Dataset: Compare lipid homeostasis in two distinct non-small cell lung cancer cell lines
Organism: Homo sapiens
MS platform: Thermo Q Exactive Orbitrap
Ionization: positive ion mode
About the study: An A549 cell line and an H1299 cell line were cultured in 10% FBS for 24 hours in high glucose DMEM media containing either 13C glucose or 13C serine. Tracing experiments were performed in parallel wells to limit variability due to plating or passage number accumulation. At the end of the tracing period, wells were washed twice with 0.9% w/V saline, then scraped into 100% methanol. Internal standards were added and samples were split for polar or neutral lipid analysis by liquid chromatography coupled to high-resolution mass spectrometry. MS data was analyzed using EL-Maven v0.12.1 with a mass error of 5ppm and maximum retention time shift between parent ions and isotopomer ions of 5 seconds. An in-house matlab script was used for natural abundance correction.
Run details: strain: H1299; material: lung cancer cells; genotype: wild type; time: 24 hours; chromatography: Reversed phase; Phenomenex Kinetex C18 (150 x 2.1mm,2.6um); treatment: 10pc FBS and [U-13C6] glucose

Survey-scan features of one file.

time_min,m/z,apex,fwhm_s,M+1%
12.76,721.588,3.7e7,6,67
12.76,720.584,3.2e7,6,-
12.76,727.608,3.2e7,6,-
12.76,725.601,2.9e7,6,-
12.76,729.614,2.8e7,6,61
12.76,712.558,2.6e7,6,-
12.76,726.604,2.6e7,6,-
12.76,709.548,2.5e7,6,-
12.76,728.611,2.4e7,6,-
12.76,713.561,2.4e7,6,-
12.76,724.598,2.3e7,7,-
12.76,780.553,2.1e7,7,48
12.76,710.551,1.9e7,6,67
12.76,814.559,1.3e7,8,49
12.76,733.627,1.1e7,6,38
12.76,793.597,5.5e6,7,70
12.76,784.566,4.5e6,7,-
12.76,792.593,4.2e6,6,-
12.76,790.587,4.0e6,6,-
12.76,789.583,3.5e6,6,-
12.77,681.577,3.8e6,7,-
12.78,830.569,8.2e6,8,52
12.79,536.165,6.3e6,5,35
12.80,768.553,3.7e6,6,42
12.81,608.560,2.6e7,5,39
12.81,605.550,1.7e7,8,43
12.81,610.566,1.1e7,5,44
12.81,620.600,9.6e6,5,56
12.81,618.593,9.6e6,5,-
12.81,622.607,7.9e6,5,45
12.81,616.587,7.4e6,5,-
12.81,619.597,7.2e6,5,-
12.81,617.590,6.6e6,6,-
12.81,607.557,5.9e6,6,-
12.81,868.589,4.9e6,5,51
12.81,615.583,4.8e6,5,-
12.81,614.580,4.3e6,5,-
12.81,612.573,3.6e6,5,-
12.81,613.576,3.4e6,5,-
12.82,744.553,8.6e6,11,43
12.82,624.613,3.8e6,5,45
12.84,731.691,8.0e6,6,47
12.86,525.536,8.4e7,5,38
12.86,738.646,6.1e7,5,43
12.86,543.547,4.6e7,4,38
12.86,524.530,6.1e6,4,-
12.86,565.529,4.4e6,4,36
12.86,729.590,1.1e7,4,43
12.87,806.568,3.3e7,5,49
12.87,782.569,2.0e7,5,-
12.87,785.579,1.3e7,6,49
12.87,625.550,5.2e6,4,39
12.87,880.584,3.6e6,4,56
12.88,809.578,2.7e7,5,47
12.88,793.568,1.9e7,8,-
12.88,798.585,6.4e6,10,77
12.88,812.540,3.9e6,12,56
12.89,790.558,1.0e8,8,49
12.89,800.592,7.5e6,9,78
12.89,804.605,6.2e6,8,78
12.90,795.575,7.7e6,10,77
12.91,738.574,4.9e7,8,-
12.91,763.656,5.3e6,7,30
12.92,759.643,2.7e7,7,49
12.93,732.554,2.1e8,9,46
12.93,745.596,1.2e8,8,69
12.93,735.563,1.2e8,9,57
12.93,744.593,1.2e8,8,-
12.93,743.590,1.2e8,8,-
12.93,742.587,1.1e8,8,-
12.93,741.583,8.9e7,8,-
12.93,740.580,8.1e7,8,-
12.93,749.609,6.5e7,7,60
12.93,739.577,4.9e7,8,-
12.93,755.629,4.7e7,7,71
12.93,753.623,4.6e7,7,-
12.93,754.626,3.9e7,7,-
12.93,752.619,3.8e7,7,-
12.93,794.571,1.1e7,10,-
12.93,797.580,5.3e6,10,-
12.94,764.521,7.2e6,7,43
12.98,705.590,2.2e7,6,47
12.98,856.584,4.9e6,9,57
12.98,770.570,4.2e6,9,47
13.00,690.506,1.0e7,7,42
13.00,773.579,3.4e6,7,53
13.00,840.574,7.9e6,7,56
13.03,717.590,8.3e6,5,46
13.04,651.566,1.1e7,6,41
13.07,771.612,7.9e7,9,71
13.07,768.602,5.5e7,10,-
13.07,767.599,4.6e7,10,-
13.07,775.625,4.2e7,7,51
13.07,765.592,2.7e7,10,-
13.07,809.578,2.7e7,7,45
13.07,781.645,1.6e7,6,70
13.07,819.612,1.5e7,7,60
13.07,780.642,1.3e7,6,-
13.07,785.659,1.2e7,5,54
13.08,761.579,1.6e8,9,47
13.08,769.606,6.8e7,9,-
13.08,770.609,6.4e7,9,-
13.08,760.576,4.6e7,10,-
13.08,766.596,3.9e7,9,-
13.08,779.639,1.5e7,6,-
13.08,817.605,1.3e7,7,-
13.08,823.625,6.0e6,6,41
13.09,806.569,5.1e7,5,49
13.09,818.609,1.2e7,6,-
13.09,816.602,1.0e7,6,-
13.09,815.599,9.4e6,6,-
13.09,814.595,6.8e6,6,-
13.09,813.591,4.1e6,6,-
13.11,719.532,6.1e6,7,54
13.11,726.555,4.4e6,6,73
13.11,764.560,3.8e6,5,54
13.11,729.566,3.4e6,5,-
13.12,716.522,2.3e7,8,45
13.13,720.553,1.4e7,5,42
13.13,764.522,9.8e6,5,47
13.13,723.563,5.7e6,6,52
13.13,780.551,4.7e6,13,-
13.13,767.532,3.7e6,5,45
13.13,731.590,3.5e6,6,-
13.14,795.612,3.3e7,6,70
13.14,793.606,2.9e7,6,-
13.14,794.609,2.7e7,6,-
13.14,790.596,1.8e7,5,-
13.14,788.589,1.0e7,6,-
13.15,782.569,1.3e8,6,49
13.15,785.579,5.3e7,6,51
13.15,792.602,2.4e7,5,-
13.15,791.599,1.9e7,6,-
13.15,799.625,1.2e7,6,34
13.15,789.592,9.6e6,6,-
13.16,758.569,1.8e8,12,48
13.16,722.512,1.3e7,5,42
13.16,690.543,7.2e6,6,44
13.18,743.532,7.8e6,6,56
13.18,751.560,3.6e6,5,-
13.19,740.522,4.5e7,6,46
13.19,752.562,3.3e6,6,-
13.20,844.625,4.4e6,6,-
13.21,832.585,6.4e7,6,53
13.21,845.628,5.3e6,6,78
13.21,843.621,4.4e6,6,-
13.21,842.618,3.8e6,5,-
13.22,835.594,4.9e7,6,48
13.23,692.559,7.7e6,6,42
13.23,703.596,3.9e6,6,66
13.25,790.538,2.2e7,5,50
13.25,793.548,1.1e7,5,45
13.25,751.586,5.7e6,3,-
13.27,811.594,1.1e8,6,49
13.27,746.570,8.8e7,6,47
13.27,749.579,4.3e7,6,43
13.27,821.628,1.6e7,6,74
13.27,759.612,1.6e7,6,67
13.27,757.606,1.5e7,7,-
13.27,756.603,1.4e7,6,-
13.27,818.618,1.1e7,6,-
13.27,755.599,1.1e7,7,-
13.27,754.595,1.0e7,6,-
13.27,825.641,9.3e6,6,42
13.27,816.611,7.4e6,6,-
13.27,763.625,6.4e6,6,43
13.27,830.566,3.4e6,7,57
13.28,808.585,1.3e8,6,51
13.28,819.621,1.4e7,6,-
13.28,758.608,1.4e7,5,-
13.28,820.625,1.3e7,6,-
13.28,817.615,9.0e6,6,-
13.28,752.589,5.6e6,6,-
13.29,751.601,6.3e7,6,45
13.30,709.554,2.1e7,6,39
13.30,777.575,3.4e6,6,-
13.31,784.585,1.5e8,10,48
13.31,787.595,1.0e8,9,44
13.31,766.538,1.0e8,6,49
13.31,769.548,3.1e7,6,44
13.31,776.572,4.2e6,5,-
13.31,779.581,3.9e6,5,-
13.31,788.520,3.4e6,7,45
13.32,778.578,4.6e6,6,-
13.34,745.548,4.7e6,9,47
13.34,742.538,1.8e7,8,49
13.34,716.559,1.4e7,7,44
13.38,729.612,5.6e6,7,74
13.38,728.608,5.1e6,5,-
13.39,718.575,2.5e7,7,42
13.39,731.605,2.4e7,5,48
13.39,721.585,9.8e6,7,42
13.39,801.641,7.1e6,13,37
13.39,727.605,4.5e6,6,-
13.39,840.620,3.8e6,7,53
13.40,530.542,4.9e6,5,50
13.41,834.600,3.4e7,6,50
13.41,837.610,1.8e7,6,48
13.41,797.628,1.7e7,7,70
13.41,795.621,1.5e7,7,-
13.41,794.618,1.5e7,7,-
13.41,796.625,1.5e7,12,-
13.41,520.509,1.0e7,5,37
13.41,792.611,9.9e6,6,-
13.41,791.608,6.6e6,12,-
13.41,538.519,5.7e6,5,38
13.41,784.623,5.4e6,4,-
13.41,532.549,5.1e6,5,40
13.41,783.622,4.9e6,6,-
13.41,528.535,3.6e6,5,-
13.41,772.585,6.1e7,6,49
13.41,775.595,4.9e7,6,44
13.41,790.574,1.2e7,5,53
13.41,793.615,1.1e7,7,-
13.41,785.627,5.8e6,7,73
13.41,782.618,4.2e6,6,-
13.43,730.538,7.3e6,6,42
13.46,748.528,5.9e7,5,45
13.46,751.537,2.8e7,5,41
13.46,759.563,9.3e6,5,58
13.46,763.577,7.9e6,5,50
13.46,757.558,5.9e6,5,-
13.46,756.553,4.1e6,5,-
13.47,747.613,4.9e7,5,-
13.47,749.619,4.1e7,5,66
13.47,744.603,4.1e7,5,-
13.47,737.580,3.9e7,5,54
13.47,748.616,3.8e7,5,-
13.47,743.600,3.2e7,5,-
13.47,742.596,3.0e7,5,-
13.47,757.646,2.7e7,5,75
13.47,755.639,2.7e7,5,-
13.47,665.582,2.3e7,6,44
13.47,754.636,2.0e7,5,-
13.47,740.590,1.8e7,5,-
13.47,741.593,1.7e7,5,-
13.47,610.184,1.3e7,6,47
13.47,765.673,3.7e6,6,-
13.48,734.569,9.4e7,6,45
13.48,746.610,4.6e7,5,-
13.48,745.606,4.4e7,5,-
13.48,753.633,2.5e7,5,-
13.48,756.643,2.1e7,5,-
13.48,761.659,1.7e7,5,47
13.48,796.585,5.9e6,6,47
13.49,766.574,3.8e7,5,49
13.49,887.626,3.4e6,5,59
13.50,766.677,1.7e7,5,47
13.50,754.538,7.9e6,5,38
13.50,769.583,3.5e6,4,34
13.51,795.599,7.4e6,5,47
13.51,733.558,5.6e6,5,-
13.52,724.528,1.3e8,5,45
13.52,727.537,3.1e7,4,43
13.52,742.575,7.7e6,5,39
13.52,805.633,3.5e6,5,61
13.52,746.510,3.5e6,4,55
13.53,810.600,6.0e7,5,50
13.53,813.610,3.8e7,5,47
13.53,757.707,5.2e6,8,47
13.53,816.590,4.3e6,4,52
13.53,825.651,3.6e6,5,54
13.53,822.641,3.4e6,5,-
13.54,553.568,1.7e7,4,35
13.54,571.578,1.1e7,4,42
13.54,774.542,7.8e6,5,47
13.54,781.633,4.8e6,6,51
13.54,777.552,4.6e6,6,53
13.55,768.591,1.3e7,6,-
13.55,771.602,1.1e7,3,-
13.55,779.627,4.3e6,4,68
13.58,1553.273,3.5e6,6,83
13.59,777.641,1.2e8,7,53
13.59,781.654,4.5e7,7,-
13.59,783.661,4.3e7,7,76
13.59,782.657,3.7e7,7,-
13.59,787.674,3.2e7,7,59
13.59,791.687,1.2e7,7,31
13.59,792.588,9.5e6,11,44
13.60,760.586,8.3e8,7,47
13.60,763.595,3.5e8,7,51
13.60,773.628,2.4e8,7,75
13.60,771.621,2.2e8,7,-
13.60,772.624,2.2e8,7,-
13.60,770.618,2.1e8,7,-
13.60,769.615,1.6e8,7,-
13.60,768.611,1.5e8,7,-
13.60,766.605,1.1e8,7,-
13.60,767.608,9.1e7,7,-
13.60,744.589,4.3e6,8,47
13.61,782.566,1.1e7,8,43
13.61,1520.163,1.0e7,6,99
13.61,730.577,5.9e6,6,-
13.61,729.575,4.3e6,7,-
13.61,727.567,3.6e6,7,-
13.62,721.548,8.5e6,6,52
13.62,731.581,5.1e6,6,75
13.62,728.571,5.0e6,6,-
13.62,726.564,4.4e6,6,-
13.64,718.538,5.5e7,6,45
13.65,750.544,2.9e7,6,47
13.65,753.554,1.2e7,6,40
13.65,785.574,3.5e6,8,-
13.68,797.616,1.3e7,5,41
13.68,748.585,4.9e6,5,40
13.68,794.606,1.6e7,5,64
13.69,1549.188,4.2e6,4,71
13.70,815.697,5.9e6,7,-
13.70,817.704,4.0e6,6,36
13.71,811.683,8.7e6,7,66
13.72,803.656,4.9e7,7,54
13.72,807.670,1.4e7,7,59
13.72,1575.205,7.1e6,6,88
13.73,786.601,5.2e8,8,51
13.73,789.611,3.6e8,7,47
13.73,799.643,7.8e7,8,79
13.73,798.640,6.9e7,7,-
13.73,797.637,6.6e7,7,-
13.73,796.633,5.9e7,7,-
13.73,794.627,4.1e7,8,-
13.73,795.630,4.1e7,8,-
13.73,803.632,3.9e7,6,43
13.73,757.597,6.0e6,6,-
13.73,754.587,5.7e6,6,77
13.73,1572.195,5.1e6,6,99
13.73,814.694,4.7e6,6,-
13.73,811.591,3.7e6,4,42
13.74,752.580,4.3e6,6,-
13.74,753.584,3.9e6,6,-
13.75,747.564,2.5e7,6,45
13.75,758.601,4.9e6,6,-
13.75,759.604,4.3e6,7,-
13.75,744.554,1.0e8,7,45
13.75,792.554,3.2e7,5,50
13.75,834.600,2.7e7,6,46
13.75,808.582,8.0e6,9,55
13.76,726.544,4.0e6,6,45
13.76,769.594,3.5e6,4,-
13.81,768.554,3.2e8,5,50
13.81,810.600,1.2e8,5,49
13.81,813.610,3.0e7,5,-
13.81,780.594,8.3e6,5,76
13.81,778.588,8.2e6,5,-
13.81,790.536,7.1e6,6,50
13.81,823.646,7.1e6,5,-
13.81,822.641,6.9e6,5,-
13.81,779.591,6.6e6,5,-
13.81,776.581,6.3e6,5,66
13.81,825.652,5.9e6,6,74
13.81,821.639,5.3e6,5,-
13.81,820.636,4.7e6,5,-
13.81,627.534,4.0e6,5,50
13.82,839.626,2.1e7,10,54
13.82,849.660,1.1e7,6,69
13.82,846.650,6.8e6,6,-
13.82,853.673,6.7e6,7,50
13.82,824.648,6.1e6,5,-
13.82,843.640,5.9e6,8,84
13.82,738.543,5.8e6,5,46
13.82,726.601,5.0e6,5,67
13.83,718.575,1.6e7,6,45
13.83,847.653,8.5e6,7,86
13.83,728.608,6.0e6,6,63
13.83,770.605,3.9e6,6,-
13.83,860.616,3.7e6,6,56
13.86,537.535,7.7e6,5,36
13.87,850.786,6.4e6,24,-
13.87,779.618,3.4e6,7,-
13.89,851.789,3.8e6,24,-
13.89,747.681,3.8e6,6,45
13.90,794.569,1.5e7,6,48
13.90,723.600,1.2e7,6,44
13.90,731.628,1.1e7,5,71
13.90,729.621,6.5e6,5,-
13.90,730.625,6.2e6,6,-
13.90,740.657,4.3e6,5,-
13.91,720.590,2.5e7,6,45
13.91,735.641,9.6e6,6,55
13.91,743.667,6.0e6,6,64
13.91,741.661,6.0e6,6,-
13.91,739.654,5.6e6,6,-
13.91,786.639,5.4e6,7,-
13.91,742.664,4.6e6,5,-
13.91,728.618,4.2e6,5,-
13.92,737.585,3.6e7,5,47
13.92,836.616,3.1e7,12,53
13.92,815.626,1.8e7,7,49
13.92,732.554,1.4e7,6,48
13.92,814.623,1.3e7,6,-
13.92,787.643,6.8e6,8,-
13.92,788.646,5.6e6,6,-
13.92,789.649,5.5e6,6,59
13.92,738.624,5.1e6,6,45
13.92,550.628,3.6e6,10,50
13.93,779.632,1.0e8,6,47
13.93,774.601,5.1e7,7,50
13.93,777.611,2.4e7,7,43
13.93,785.638,5.8e6,7,-
13.93,784.634,4.9e6,6,-
13.93,820.585,4.1e6,5,50
